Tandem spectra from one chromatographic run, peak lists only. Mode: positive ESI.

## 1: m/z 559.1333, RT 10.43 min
559.131[100], 557.380[18], 373.094[8], 557.454[7], 557.329[5], 86.100[4], 223.063[4], 285.022[3], 356.067[3], 191.174[3]

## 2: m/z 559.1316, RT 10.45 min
559.127[100], 557.393[24], 557.332[15], 301.065[11], 133.101[9], 223.065[9], 557.455[7], 373.092[7], 148.006[6], 556.805[6]

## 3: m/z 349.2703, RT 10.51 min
349.269[100], 347.254[55], 160.041[23], 174.064[20], 231.158[14], 81.070[13], 179.035[13], 106.060[10], 225.117[10], 329.317[10]

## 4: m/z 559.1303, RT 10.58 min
559.130[100], 557.458[29], 557.325[22], 556.418[21], 557.390[20], 556.341[11], 481.169[10], 125.136[10], 374.100[10], 197.091[9]

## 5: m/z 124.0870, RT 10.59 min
124.088[100], 107.059[3]

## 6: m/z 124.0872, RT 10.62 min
124.087[100], 124.039[35], 123.060[7], 123.093[7], 123.076[5]

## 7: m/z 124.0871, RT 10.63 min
124.087[100], 124.040[12], 123.092[11], 124.262[3]

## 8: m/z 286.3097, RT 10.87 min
286.314[100], 99.119[19], 158.967[12], 246.142[10], 98.030[9], 113.132[9], 209.084[9], 185.175[7], 268.273[7], 188.136[6]

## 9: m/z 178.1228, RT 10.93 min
178.125[100], 119.051[11], 162.015[6]

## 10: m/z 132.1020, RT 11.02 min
86.097[100], 132.101[98]

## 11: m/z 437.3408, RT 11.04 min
437.340[100], 435.310[10], 314.278[4], 379.678[4], 418.378[4], 235.168[3], 183.043[3], 209.154[3], 109.094[2], 419.346[2]

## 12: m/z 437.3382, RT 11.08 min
437.342[100], 419.354[8], 435.415[6], 421.073[5], 435.323[5], 232.894[4], 153.075[4], 316.728[4], 75.041[4], 399.275[4]

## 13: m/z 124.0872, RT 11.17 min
124.088[100], 83.059[2]

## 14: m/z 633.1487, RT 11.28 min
633.148[100], 373.099[6], 299.072[5], 225.043[5], 287.013[4], 631.404[4], 371.105[4], 372.103[3], 630.414[3], 631.500[3]

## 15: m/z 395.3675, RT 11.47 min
395.369[100], 107.087[18], 133.104[15], 393.268[13], 177.167[11], 338.341[11], 269.240[10], 176.147[10], 177.129[9], 201.163[9]

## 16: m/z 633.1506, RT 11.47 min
633.146[100], 631.426[13], 371.100[13], 373.090[12], 630.430[11], 223.065[10], 552.052[8], 446.104[8], 287.014[7], 318.899[6]

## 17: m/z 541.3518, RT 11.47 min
541.353[100], 234.088[28], 235.099[16], 539.411[14], 282.289[12], 457.377[12], 538.320[11], 539.296[11], 411.340[10], 225.047[10]

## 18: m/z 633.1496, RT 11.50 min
633.152[100], 225.045[11], 631.433[11], 631.478[11], 356.087[9], 631.377[8], 615.457[7], 630.399[6], 129.074[5], 448.118[5]

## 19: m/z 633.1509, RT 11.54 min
633.152[100], 631.452[12], 295.205[9], 338.179[8], 285.000[8], 373.097[7], 372.106[7], 352.150[6], 201.063[6], 629.531[6]

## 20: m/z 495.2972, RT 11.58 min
495.301[100], 397.351[5], 356.379[4], 493.367[4], 149.050[4], 372.236[4], 387.295[4], 422.071[3], 434.327[3], 226.129[3]

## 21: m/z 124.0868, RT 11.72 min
124.087[100], 83.059[3]

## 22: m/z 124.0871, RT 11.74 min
124.087[100], 124.040[22], 123.092[14], 123.964[6], 122.834[2]

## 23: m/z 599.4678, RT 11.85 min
599.474[100], 597.444[69], 597.395[22], 301.219[20], 336.202[18], 324.206[18], 201.146[14], 267.131[13], 597.347[13], 489.228[13]

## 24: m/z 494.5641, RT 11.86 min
494.566[100], 436.866[4], 242.282[4], 132.105[3], 132.986[3], 110.079[3], 161.099[3], 269.816[3], 179.100[3], 492.537[3]

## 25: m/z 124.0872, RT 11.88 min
124.087[100], 124.038[16], 123.093[13], 123.966[2], 122.918[2]

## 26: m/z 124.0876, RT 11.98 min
124.086[100], 107.063[3]

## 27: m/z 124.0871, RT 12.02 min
124.087[100], 121.007[5]

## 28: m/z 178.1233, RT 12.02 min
178.123[100], 122.064[7]

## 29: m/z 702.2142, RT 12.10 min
355.070[100], 299.060[96], 359.030[71], 225.043[68], 372.101[59], 429.093[59], 371.102[53], 445.115[46], 356.073[45], 285.007[43]

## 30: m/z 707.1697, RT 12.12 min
707.171[100], 373.103[4], 446.122[3], 447.115[3], 372.111[3], 223.062[3], 431.080[2], 361.029[2], 703.541[2], 371.097[2]

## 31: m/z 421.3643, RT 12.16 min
421.367[100], 354.889[13], 185.074[10], 251.071[9], 350.799[9], 127.149[9], 356.079[8], 419.255[8], 137.080[8], 173.136[7]

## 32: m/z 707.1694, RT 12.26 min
707.169[100], 184.075[17], 371.096[14], 446.120[11], 703.549[11], 167.057[10], 705.541[9], 372.102[8], 301.077[8], 332.101[7]

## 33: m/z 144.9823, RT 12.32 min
144.984[100], 121.966[96], 131.964[18], 123.966[13], 85.041[11], 104.046[10], 100.107[10], 118.065[7], 133.824[4]

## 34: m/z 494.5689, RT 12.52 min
494.567[100], 357.272[6], 492.541[5], 263.132[5], 431.183[5], 421.224[4], 97.021[4], 104.107[4], 90.976[3], 257.168[3]

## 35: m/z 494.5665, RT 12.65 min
494.568[100], 391.297[8], 175.146[7], 212.083[6], 293.210[5], 223.086[5], 104.989[5], 215.260[5], 332.096[5], 437.268[5]

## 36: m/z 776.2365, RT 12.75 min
371.102[100], 299.061[96], 355.072[93], 285.009[50], 445.116[48], 225.043[42], 359.029[41], 356.072[39], 372.104[38], 297.085[30]

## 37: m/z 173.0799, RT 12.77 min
173.081[100], 130.061[34], 115.078[7]

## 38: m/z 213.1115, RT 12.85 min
213.112[100], 97.059[12], 137.061[8]

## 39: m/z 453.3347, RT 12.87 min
187.035[100], 453.329[58], 451.302[32], 83.084[15], 210.992[15], 188.018[14], 285.016[13], 286.093[13], 371.221[13], 188.039[12]

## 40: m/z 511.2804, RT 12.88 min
142.939[100], 508.570[40], 160.951[28], 509.343[14], 509.259[11], 509.289[11], 509.413[11], 302.817[10], 417.404[10], 508.531[10]

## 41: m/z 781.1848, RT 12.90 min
781.182[100], 184.073[35], 372.103[17], 299.062[12], 779.517[12], 286.004[10], 779.588[10], 355.087[9], 777.516[9], 164.920[8]

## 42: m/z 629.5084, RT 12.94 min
629.509[100], 627.497[52], 627.431[21], 626.489[13], 611.505[8], 626.423[6], 612.487[5], 324.204[4], 418.843[3], 552.856[3]

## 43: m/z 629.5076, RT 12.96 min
629.510[100], 627.494[70], 626.484[19], 627.435[18], 609.492[14], 611.510[7], 331.256[7], 158.968[5], 143.039[5], 443.405[5]

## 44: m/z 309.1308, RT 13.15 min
309.131[100], 307.189[41], 274.088[30], 307.119[17], 81.071[16], 307.154[15], 292.072[14], 121.003[14], 273.105[13], 291.086[13]

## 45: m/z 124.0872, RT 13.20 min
124.088[100], 82.065[3]

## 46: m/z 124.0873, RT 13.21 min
124.088[100], 123.091[16], 124.040[8]

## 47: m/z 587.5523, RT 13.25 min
587.549[100], 585.485[32], 584.497[21], 299.145[9], 133.101[8], 585.401[4], 366.133[4], 455.392[4], 525.469[3], 584.577[3]

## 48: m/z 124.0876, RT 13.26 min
124.088[100], 107.062[2]

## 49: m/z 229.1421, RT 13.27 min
229.143[100], 165.962[8], 146.068[8], 142.993[7], 211.128[7], 184.888[5]

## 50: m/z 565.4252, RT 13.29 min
565.423[100], 310.313[74], 282.279[46], 330.258[18], 173.094[15], 309.330[11], 545.521[10], 281.304[9], 327.335[9], 264.274[9]

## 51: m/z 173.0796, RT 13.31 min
173.080[100], 128.050[18], 130.060[5]

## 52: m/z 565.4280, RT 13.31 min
565.423[100], 282.279[47], 310.311[36], 311.317[26], 258.159[26], 330.259[17], 264.270[16], 299.311[16], 173.094[15], 281.293[13]

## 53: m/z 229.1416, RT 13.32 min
229.141[100], 188.106[9], 190.107[8], 147.096[8], 201.111[6]

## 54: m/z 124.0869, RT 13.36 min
124.088[100], 84.044[3]

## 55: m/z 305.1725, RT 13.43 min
101.072[100], 91.053[61], 147.076[53], 113.059[49], 210.075[43], 257.973[43], 243.081[37], 125.028[33], 170.048[33], 244.073[33]

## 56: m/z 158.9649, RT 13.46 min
90.978[100]

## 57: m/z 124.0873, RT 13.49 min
124.087[100], 123.093[38], 124.033[6], 123.963[3], 123.072[2]

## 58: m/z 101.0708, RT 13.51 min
101.071[100], 100.076[12], 101.037[11]

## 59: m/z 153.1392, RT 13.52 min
153.141[100], 153.069[25], 152.083[14], 152.114[5]

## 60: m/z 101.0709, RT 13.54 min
101.070[100]

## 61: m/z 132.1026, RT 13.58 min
132.104[100], 86.097[52], 90.056[10], 121.966[6]

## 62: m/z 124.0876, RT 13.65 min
124.088[100], 83.061[2]

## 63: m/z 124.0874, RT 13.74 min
124.088[100], 80.050[3]

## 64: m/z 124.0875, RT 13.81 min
124.087[100], 123.093[13], 124.037[5], 124.013[4], 123.959[2]

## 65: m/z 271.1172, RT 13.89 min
271.117[100], 134.017[10], 173.097[9], 253.172[9], 142.941[8], 237.180[7]

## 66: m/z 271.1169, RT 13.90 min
271.116[100], 188.121[13], 111.117[13], 230.144[12], 247.022[12], 227.120[11], 254.092[11], 135.000[9], 184.895[7], 269.142[7]

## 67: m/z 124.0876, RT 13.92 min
124.087[100], 123.094[13], 123.963[4], 124.030[2], 123.875[2], 124.158[1]

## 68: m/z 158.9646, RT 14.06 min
90.978[100], 81.072[14]

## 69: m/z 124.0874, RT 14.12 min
124.087[100], 84.066[2]

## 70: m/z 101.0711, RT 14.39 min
101.071[100]

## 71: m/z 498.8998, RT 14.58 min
226.951[100], 495.560[14], 158.963[11], 430.911[9], 427.279[9], 434.018[9], 294.943[8], 330.068[8], 403.015[8], 329.106[7]

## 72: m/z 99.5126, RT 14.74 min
97.009[100], 88.006[14], 98.008[12], 78.999[7], 74.937[4]

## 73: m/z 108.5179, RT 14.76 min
96.010[100], 87.004[98], 97.010[62], 106.016[59], 105.017[26], 86.008[24], 106.880[19], 98.013[14]

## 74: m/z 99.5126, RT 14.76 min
97.010[100], 88.003[12], 98.007[11], 92.945[9], 96.011[9], 78.000[8], 84.947[8], 78.993[7], 88.017[7], 80.942[7]

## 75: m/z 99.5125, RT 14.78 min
97.008[100], 87.004[71], 96.011[65], 90.947[26], 97.029[26], 78.998[25]

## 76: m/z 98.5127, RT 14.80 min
87.006[100], 96.009[93], 91.006[11], 95.011[10], 97.011[9], 77.999[7], 82.035[5]

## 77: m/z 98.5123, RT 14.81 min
96.010[100], 87.004[94], 97.010[12], 95.012[10], 77.999[10], 90.948[8], 86.008[7], 88.006[5]

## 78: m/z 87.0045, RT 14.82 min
87.005[100], 78.001[15]

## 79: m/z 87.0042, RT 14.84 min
77.996[100], 77.001[82]

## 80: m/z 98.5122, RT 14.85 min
87.004[100], 96.009[84], 77.999[10], 97.011[9], 86.007[5]

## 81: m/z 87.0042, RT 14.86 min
87.005[100], 77.001[22], 79.251[5]

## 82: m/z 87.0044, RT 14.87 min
87.003[100], 77.001[17], 79.935[12]

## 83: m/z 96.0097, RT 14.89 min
86.006[100], 94.013[78], 85.986[40], 76.931[34], 87.005[33], 90.949[33], 77.000[28], 94.072[15]

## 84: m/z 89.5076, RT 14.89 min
87.004[100], 86.006[10], 77.999[7]

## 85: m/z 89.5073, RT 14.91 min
87.004[100], 86.007[7], 77.999[4]

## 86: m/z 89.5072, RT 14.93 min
87.004[100], 86.007[11], 77.999[5]

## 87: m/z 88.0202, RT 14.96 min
86.006[100], 77.998[47], 88.023[40], 77.003[22]

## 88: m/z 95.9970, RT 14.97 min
87.005[100], 77.999[9], 90.948[9], 86.006[6]

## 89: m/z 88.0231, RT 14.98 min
86.006[100], 77.999[81], 88.027[45], 74.938[28], 79.020[16]

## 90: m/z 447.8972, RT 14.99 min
447.895[100], 120.082[48], 418.265[32], 396.187[27], 289.107[26], 445.224[25], 395.954[24], 445.781[24], 445.753[23], 130.065[22]

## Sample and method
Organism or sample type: Mus musculus
Mass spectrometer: maXis
This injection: extract: ethanol-water (9:1); treatment: high-fat diet; material: feces; health: NASH, obesity, HCC,CD8KO, ABX; antibiotics: ampicillin, vancomycin, neomycin, metronidazole; time: 11 months; method: reverse phase C18, ESI positive, maXis Impact HD; genotype: Cd8a knockout; strain: C57Bl/6
Dataset: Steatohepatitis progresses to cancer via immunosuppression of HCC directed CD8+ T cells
